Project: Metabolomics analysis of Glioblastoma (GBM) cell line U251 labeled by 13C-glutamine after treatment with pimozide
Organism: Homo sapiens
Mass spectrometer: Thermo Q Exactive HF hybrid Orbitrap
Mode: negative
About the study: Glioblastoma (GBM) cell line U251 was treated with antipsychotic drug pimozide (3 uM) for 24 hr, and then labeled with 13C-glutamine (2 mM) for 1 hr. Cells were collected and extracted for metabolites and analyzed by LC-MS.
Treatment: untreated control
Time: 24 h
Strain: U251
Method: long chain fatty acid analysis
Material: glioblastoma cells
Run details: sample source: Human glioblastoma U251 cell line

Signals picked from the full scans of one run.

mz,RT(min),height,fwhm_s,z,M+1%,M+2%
742.550,17.57,1.4e5,3,1,44,-
756.567,17.57,5.7e4,4,1,49,-
744.569,17.57,2.0e5,5,1,43,-
764.600,17.57,5.7e4,4,-,-,-
489.278,17.59,1.1e5,7,-,-,-
383.317,17.62,1.8e5,3,1,27,8
443.248,17.63,3.5e5,5,1,36,17
760.515,17.66,6.5e4,6,-,-,-
792.544,17.66,5.4e4,4,1,49,-
397.333,17.67,1.6e5,3,1,30,12
339.328,17.68,1.6e5,9,1,25,-
745.515,17.69,1.2e5,8,-,-,-
751.526,17.70,1.0e5,7,-,-,-
752.530,17.72,7.3e4,7,-,-,-
459.327,17.72,7.2e4,3,1,35,-
786.533,17.72,3.5e5,6,1,46,-
413.343,17.73,7.2e4,3,-,-,-
761.561,17.80,1.3e5,3,-,-,-
760.558,17.81,2.6e5,3,-,-,-
512.469,17.81,7.8e4,3,-,-,-
526.448,17.81,6.2e4,3,-,-,-
746.585,17.82,6.5e4,3,-,-,-
723.540,17.83,5.8e4,3,1,32,-
708.521,17.83,3.0e5,3,1,43,-
722.537,17.84,1.2e5,3,-,-,-
325.312,17.85,6.7e4,4,1,25,-
409.308,17.86,5.8e4,3,1,32,-
750.524,17.87,3.3e5,6,-,-,-
752.530,17.87,5.8e4,6,-,-,-
751.528,17.88,9.2e4,6,-,-,-
425.364,17.88,7.2e4,3,1,32,-
411.348,17.90,1.4e5,4,1,29,-
760.511,17.90,7.2e4,3,1,46,-
655.423,17.92,1.7e5,4,-,-,-
736.516,17.92,2.6e5,2,1,41,-
656.426,17.94,7.2e4,4,-,-,-
474.286,17.96,7.9e4,7,-,-,-
777.541,17.96,7.0e4,5,-,-,-
410.315,17.96,7.0e4,2,-,-,-
473.282,17.97,2.8e5,7,-,-,-
